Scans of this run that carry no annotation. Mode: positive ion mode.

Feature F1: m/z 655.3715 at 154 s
[525.181, 4],
[526.185, 12],
[581.244, 11],
[582.246, 32],
[637.307, 5],
[638.308, 100]

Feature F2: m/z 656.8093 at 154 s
[525.180, 6],
[526.182, 4],
[527.190, 8],
[528.183, 5],
[581.242, 28],
[582.246, 11],
[583.248, 37],
[584.249, 30],
[637.306, 84],
[638.309, 14],
[639.313, 71],
[640.316, 100],
[654.329, 12],
[656.810, 21]

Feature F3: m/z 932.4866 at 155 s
[581.242, 13],
[637.305, 100],
[654.332, 42],
[932.487, 8]

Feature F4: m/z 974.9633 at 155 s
[581.243, 18],
[637.306, 100],
[638.309, 25],
[639.319, 5],
[654.331, 23],
[655.334, 5],
[659.289, 77],
[660.286, 17],
[974.961, 52]

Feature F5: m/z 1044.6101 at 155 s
[391.283, 6],
[581.240, 12],
[637.307, 100],
[654.332, 41],
[1044.605, 19]

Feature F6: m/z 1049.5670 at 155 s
[413.266, 64],
[413.324, 37],
[659.287, 55],
[1049.569, 100]

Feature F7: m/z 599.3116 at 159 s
[69.046, 16],
[119.084, 16],
[119.093, 6],
[133.064, 6],
[179.108, 6],
[219.174, 31],
[235.162, 4],
[263.133, 7],
[299.232, 5],
[319.227, 5],
[320.224, 4],
[397.207, 19],
[421.369, 4],
[457.148, 22],
[531.271, 89],
[539.379, 8],
[546.497, 5],
[581.453, 9],
[581.491, 5],
[582.228, 9],
[582.255, 15],
[599.315, 100]

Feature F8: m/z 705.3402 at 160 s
[69.047, 11],
[163.113, 1],
[179.100, 1],
[184.071, 1],
[219.186, 1],
[335.111, 1],
[413.268, 4],
[620.488, 1],
[643.293, 1],
[644.323, 1],
[645.286, 1],
[645.329, 9],
[645.368, 1],
[663.351, 1],
[705.344, 100]

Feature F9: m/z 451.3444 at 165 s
[59.063, 14],
[60.064, 1],
[60.082, 1],
[88.115, 1],
[173.080, 3],
[187.145, 1],
[284.288, 1],
[309.209, 8],
[347.240, 2],
[350.228, 1],
[369.236, 2],
[384.059, 2],
[391.213, 23],
[391.366, 2],
[392.296, 2],
[393.293, 2],
[397.352, 2],
[405.369, 2],
[415.349, 3],
[415.367, 7],
[416.355, 2],
[419.350, 2],
[433.325, 3],
[433.369, 11],
[434.154, 3],
[434.301, 1],
[451.346, 100]

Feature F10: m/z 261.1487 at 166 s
[54.987, 5],
[98.975, 100],
[99.979, 31],
[140.004, 48],
[141.011, 22],
[158.994, 15],
[159.030, 65],
[159.995, 24],
[160.035, 20],
[201.067, 62],
[219.090, 14],
[226.178, 14],
[243.121, 19]

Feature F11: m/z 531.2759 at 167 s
[119.085, 46],
[133.064, 9],
[235.148, 2],
[243.103, 2],
[263.128, 9],
[307.117, 5],
[397.199, 11],
[411.180, 7],
[531.274, 100]

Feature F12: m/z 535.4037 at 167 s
[59.062, 1],
[71.088, 1],
[89.064, 4],
[133.084, 6],
[177.110, 5],
[221.137, 2],
[225.260, 1],
[259.164, 1],
[265.134, 1],
[269.284, 2],
[313.302, 3],
[319.189, 3],
[353.220, 1],
[357.333, 1],
[385.808, 1],
[406.236, 2],
[414.765, 1],
[419.244, 1],
[428.087, 1],
[441.261, 1],
[475.310, 4],
[517.366, 3],
[517.450, 1],
[517.459, 1],
[517.496, 1],
[518.371, 4],
[518.406, 2],
[518.442, 3],
[526.888, 22],
[527.391, 7],
[527.423, 1],
[535.399, 100]

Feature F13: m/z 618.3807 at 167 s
[88.112, 29],
[184.070, 1],
[337.228, 1],
[338.239, 2],
[339.251, 4],
[340.249, 5],
[382.167, 4],
[400.171, 2],
[469.361, 2],
[531.284, 4],
[618.372, 100]

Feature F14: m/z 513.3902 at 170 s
[59.063, 2],
[89.060, 5],
[133.085, 9],
[177.112, 5],
[199.122, 1],
[221.139, 4],
[265.163, 2],
[313.304, 3],
[327.202, 4],
[328.207, 5],
[353.224, 2],
[357.341, 2],
[384.239, 3],
[392.748, 3],
[478.407, 2],
[496.371, 3],
[503.311, 1],
[504.873, 28],
[505.376, 5],
[505.396, 2],
[513.391, 100]

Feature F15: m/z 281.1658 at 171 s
[121.029, 5],
[122.031, 4],
[149.023, 45],
[150.026, 78],
[151.029, 100],
[206.087, 9],
[207.092, 15],
[281.163, 18]

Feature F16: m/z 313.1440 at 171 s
[91.055, 73],
[149.022, 100],
[205.086, 29],
[239.073, 8],
[313.143, 51]

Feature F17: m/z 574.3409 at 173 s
[149.022, 51],
[205.085, 40],
[279.159, 100],
[296.185, 5],
[539.436, 6],
[574.338, 7]

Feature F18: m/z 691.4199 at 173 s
[301.141, 32],
[413.267, 100],
[691.418, 29]

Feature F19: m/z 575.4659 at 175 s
[149.021, 12],
[150.027, 6],
[205.088, 9],
[206.091, 7],
[223.052, 3],
[265.216, 2],
[277.219, 2],
[279.116, 2],
[279.158, 21],
[280.163, 21],
[297.199, 3],
[321.037, 3],
[335.176, 9],
[377.092, 8],
[389.337, 3],
[427.366, 3],
[433.153, 55],
[433.330, 10],
[445.331, 4],
[447.343, 6],
[461.365, 6],
[463.379, 5],
[515.332, 5],
[521.409, 3],
[521.445, 3],
[531.298, 2],
[539.437, 5],
[557.455, 39],
[575.463, 100]

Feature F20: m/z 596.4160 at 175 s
[137.059, 12],
[279.230, 8],
[318.110, 5],
[403.356, 61],
[419.380, 4],
[427.361, 6],
[445.290, 4],
[468.355, 7],
[525.466, 11],
[543.371, 18],
[543.476, 26],
[561.486, 100],
[578.462, 5],
[578.488, 18],
[579.493, 28],
[596.420, 100]

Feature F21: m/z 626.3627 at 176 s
[59.064, 1],
[88.114, 11],
[175.131, 1],
[279.237, 1],
[301.140, 1],
[435.388, 2],
[539.271, 1],
[563.465, 1],
[573.404, 1],
[573.473, 3],
[591.360, 1],
[591.448, 1],
[591.468, 2],
[591.483, 1],
[608.380, 1],
[608.418, 2],
[609.378, 2],
[609.456, 1],
[609.497, 8],
[626.358, 100]

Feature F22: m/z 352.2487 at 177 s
[74.098, 100],
[88.113, 7],
[149.019, 5],
[173.122, 5],
[279.086, 5],
[335.248, 6],
[335.289, 15],
[335.318, 5],
[352.253, 89]

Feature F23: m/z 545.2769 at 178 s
[183.041, 14],
[229.002, 28],
[379.108, 10],
[435.170, 100],
[545.279, 43]

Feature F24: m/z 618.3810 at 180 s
[88.077, 1],
[88.112, 31],
[161.138, 1],
[184.075, 2],
[307.119, 1],
[335.134, 2],
[337.232, 5],
[337.249, 1],
[338.225, 2],
[339.271, 1],
[340.251, 3],
[435.173, 4],
[531.265, 3],
[531.286, 2],
[545.278, 2],
[573.317, 3],
[583.415, 5],
[583.449, 2],
[600.444, 3],
[601.497, 2],
[601.529, 1],
[616.505, 4],
[618.378, 100]

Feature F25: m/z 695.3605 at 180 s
[59.062, 3],
[355.225, 2],
[408.255, 2],
[413.267, 12],
[580.536, 26],
[635.374, 3],
[635.456, 24],
[657.455, 1],
[695.367, 100]

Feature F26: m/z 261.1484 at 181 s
[88.111, 5],
[98.975, 100],
[99.978, 30],
[140.000, 23],
[141.003, 27],
[158.995, 25],
[159.031, 9],
[159.992, 6],
[160.003, 17],
[160.038, 22],
[201.071, 10],
[207.181, 11],
[220.058, 15],
[244.194, 8]

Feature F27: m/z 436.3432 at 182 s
[149.022, 31],
[167.036, 6],
[217.057, 3],
[261.049, 2],
[279.156, 4],
[335.229, 3],
[365.323, 6],
[377.124, 9],
[377.141, 3],
[383.332, 5],
[391.286, 47],
[395.107, 3],
[401.250, 3],
[401.338, 14],
[419.327, 3],
[419.352, 16],
[436.346, 100]

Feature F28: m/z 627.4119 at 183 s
[219.174, 100],
[434.374, 6],
[610.403, 7]

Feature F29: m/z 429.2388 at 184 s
[59.063, 12],
[81.069, 2],
[88.110, 2],
[102.130, 1],
[134.105, 1],
[147.118, 1],
[183.091, 1],
[267.772, 2],
[347.298, 3],
[362.298, 2],
[368.955, 3],
[369.221, 1],
[383.329, 2],
[394.338, 3],
[394.368, 5],
[397.334, 3],
[411.331, 3],
[411.363, 6],
[412.256, 6],
[412.324, 4],
[412.376, 4],
[429.240, 100]

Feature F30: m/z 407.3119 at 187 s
[59.061, 1],
[129.103, 5],
[149.023, 2],
[165.020, 1],
[223.127, 1],
[238.234, 2],
[283.267, 2],
[301.135, 1],
[324.181, 1],
[324.230, 1],
[333.270, 1],
[366.291, 1],
[390.118, 1],
[390.261, 5],
[390.341, 1],
[407.309, 100]

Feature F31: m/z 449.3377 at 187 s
[59.063, 44],
[367.281, 12],
[389.265, 4],
[449.337, 100]

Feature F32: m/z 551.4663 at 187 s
[211.105, 4],
[223.169, 4],
[265.217, 5],
[417.381, 6],
[431.401, 6],
[491.242, 12],
[497.429, 18],
[515.438, 17],
[533.453, 87],
[551.462, 100]

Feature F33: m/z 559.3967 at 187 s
[59.063, 12],
[95.087, 2],
[215.173, 2],
[281.133, 4],
[291.158, 2],
[293.242, 2],
[370.354, 3],
[383.296, 2],
[412.319, 2],
[431.401, 2],
[496.452, 3],
[523.450, 3],
[524.432, 2],
[524.464, 4],
[541.448, 8],
[541.476, 4],
[542.457, 1],
[559.402, 100]

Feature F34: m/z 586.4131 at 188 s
[119.085, 14],
[196.131, 6],
[273.262, 9],
[279.240, 7],
[289.264, 7],
[297.244, 7],
[302.306, 40],
[411.306, 5],
[425.328, 4],
[435.296, 4],
[439.340, 31],
[533.447, 6],
[551.393, 5],
[551.464, 10],
[568.488, 11],
[569.380, 100],
[569.482, 17]

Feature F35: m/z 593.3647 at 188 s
[203.128, 1],
[209.147, 1],
[251.051, 4],
[277.210, 2],
[279.230, 3],
[280.233, 1],
[307.110, 4],
[339.247, 2],
[363.172, 19],
[388.368, 1],
[403.343, 2],
[404.355, 2],
[417.367, 3],
[419.236, 10],
[446.332, 1],
[463.287, 1],
[475.289, 4],
[475.306, 1],
[475.316, 2],
[522.432, 3],
[533.367, 1],
[535.352, 1],
[539.439, 2],
[540.439, 2],
[540.461, 2],
[558.457, 18],
[575.469, 2],
[575.505, 2],
[576.347, 2],
[576.454, 8],
[576.478, 17],
[591.482, 1],
[593.361, 100]

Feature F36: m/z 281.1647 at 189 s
[149.022, 57],
[150.025, 72],
[151.028, 100],
[205.084, 5],
[206.089, 7],
[207.093, 15],
[281.166, 27]

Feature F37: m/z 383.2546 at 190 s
[301.143, 6],
[323.227, 100],
[383.256, 40]

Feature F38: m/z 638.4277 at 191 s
[59.063, 12],
[301.136, 1],
[439.339, 1],
[578.375, 1],
[578.421, 1],
[581.231, 1],
[582.237, 3],
[582.259, 3],
[585.487, 1],
[603.512, 3],
[621.309, 4],
[638.427, 100]

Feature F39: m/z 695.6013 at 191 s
[351.308, 100],
[580.539, 7],
[635.450, 4],
[695.599, 33]

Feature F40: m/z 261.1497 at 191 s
[54.986, 10],
[59.064, 10],
[98.975, 100],
[99.979, 37],
[140.001, 71],
[141.008, 41],
[158.998, 25],
[159.030, 35],
[160.002, 25],
[201.055, 33],
[261.153, 13]

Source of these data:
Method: QTOF positive mode
Run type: pooled QC
Data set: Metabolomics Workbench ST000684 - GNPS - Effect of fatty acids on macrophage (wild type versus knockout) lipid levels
